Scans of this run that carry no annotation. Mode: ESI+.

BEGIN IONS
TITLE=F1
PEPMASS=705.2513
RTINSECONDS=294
357.0668 100
356.0692 91
373.0981 85
448.1153 84
372.0993 83
374.0980 81
432.0854 79
670.1667 79
358.0671 79
431.0840 66
447.1161 61
371.0989 57
355.0685 55
446.1162 53
430.0862 46
343.0154 42
342.0176 34
344.0146 33
223.0633 27
282.0501 25
341.0178 23
283.0487 23
281.0512 23
429.0876 21
299.0804 21
445.1179 20
225.0609 19
224.0645 17
END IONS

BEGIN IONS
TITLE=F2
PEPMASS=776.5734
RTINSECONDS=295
776.5715 100
184.0726 26
741.2153 16
581.1058 5
759.3076 4
445.1124 4
447.1076 3
563.0685 3
355.0688 3
341.0932 3
357.0590 3
583.0872 2
581.0783 2
185.0730 2
431.0713 2
177.1302 2
342.0231 2
161.0996 2
153.0598 2
591.5197 2
223.0599 2
369.1243 1
357.0768 1
477.0102 1
311.1058 1
END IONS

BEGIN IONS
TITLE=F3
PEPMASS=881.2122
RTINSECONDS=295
695.4979 100
696.5001 40
195.0347 5
385.2787 2
END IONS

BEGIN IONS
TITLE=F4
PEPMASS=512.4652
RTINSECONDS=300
512.4652 100
417.0806 13
135.0629 8
327.2030 7
479.0961 6
495.1302 5
85.0298 4
266.9964 3
453.3914 3
197.0773 2
329.0169 2
133.0855 2
495.3956 2
89.0597 2
285.0070 2
405.1331 1
510.9146 1
401.0536 1
177.1147 1
369.3714 1
333.3497 1
81.0703 1
309.1935 1
494.4312 1
268.9793 1
477.3867 1
59.0644 1
75.0260 1
END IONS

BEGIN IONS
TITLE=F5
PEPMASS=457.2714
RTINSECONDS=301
396.9853 100
457.2706 91
314.9806 73
250.9949 27
311.0119 21
293.0007 16
374.9341 6
59.0659 2
END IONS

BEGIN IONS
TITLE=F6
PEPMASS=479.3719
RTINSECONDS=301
479.3771 100
59.0624 69
60.0657 13
314.9806 9
297.0805 5
358.9508 4
358.9776 4
59.0854 2
281.0463 2
END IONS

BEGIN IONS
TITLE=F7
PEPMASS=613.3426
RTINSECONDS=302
356.0688 100
281.0497 73
282.0505 68
355.0676 66
372.1004 46
298.0814 36
297.0816 32
596.1304 31
299.0602 24
371.0986 24
300.0612 23
223.0626 22
195.0347 17
224.0625 15
266.9973 11
207.0311 9
267.9982 9
374.0801 8
208.0313 5
373.0777 5
225.0436 5
285.0069 4
286.0085 3
226.0420 3
268.9753 2
73.0482 2
265.0172 2
266.0206 2
END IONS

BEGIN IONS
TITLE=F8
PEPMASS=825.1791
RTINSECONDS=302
825.1788 100
59.0626 16
790.0925 5
774.0648 5
184.0793 5
401.9697 4
416.0317 1
END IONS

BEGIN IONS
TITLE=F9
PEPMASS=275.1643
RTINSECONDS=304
154.9756 100
217.0198 73
256.9638 52
98.9791 32
128.9508 22
214.9519 22
113.9488 11
113.9586 5
END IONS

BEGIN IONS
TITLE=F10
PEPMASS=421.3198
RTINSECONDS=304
421.3189 100
149.0231 66
150.0243 49
276.1630 37
256.9975 34
151.0301 30
277.1688 24
318.9255 18
275.0098 17
338.9719 15
299.0262 12
85.0996 10
313.9972 9
214.9581 7
198.9641 7
57.0711 7
71.0877 6
321.1384 6
127.1499 6
256.9460 5
256.9641 5
72.0895 5
86.1051 5
300.9145 3
71.0931 3
274.9730 3
END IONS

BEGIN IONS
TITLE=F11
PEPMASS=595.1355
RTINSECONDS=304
281.0546 100
355.0707 66
297.0831 47
484.0948 26
207.0260 22
206.0656 17
444.9544 16
355.0573 11
131.0456 9
131.0617 9
132.0630 4
END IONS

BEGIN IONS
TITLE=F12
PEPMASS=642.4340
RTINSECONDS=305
625.3999 100
642.4315 20
372.0664 13
195.0378 10
105.0709 9
385.2900 7
355.0693 7
547.1105 6
371.0501 6
505.3499 5
59.0626 5
177.1241 5
582.2476 4
254.0928 4
390.0746 4
625.3177 3
341.0251 3
119.0513 3
297.0838 3
400.9838 3
371.0679 3
566.0933 2
531.0755 2
566.0765 2
END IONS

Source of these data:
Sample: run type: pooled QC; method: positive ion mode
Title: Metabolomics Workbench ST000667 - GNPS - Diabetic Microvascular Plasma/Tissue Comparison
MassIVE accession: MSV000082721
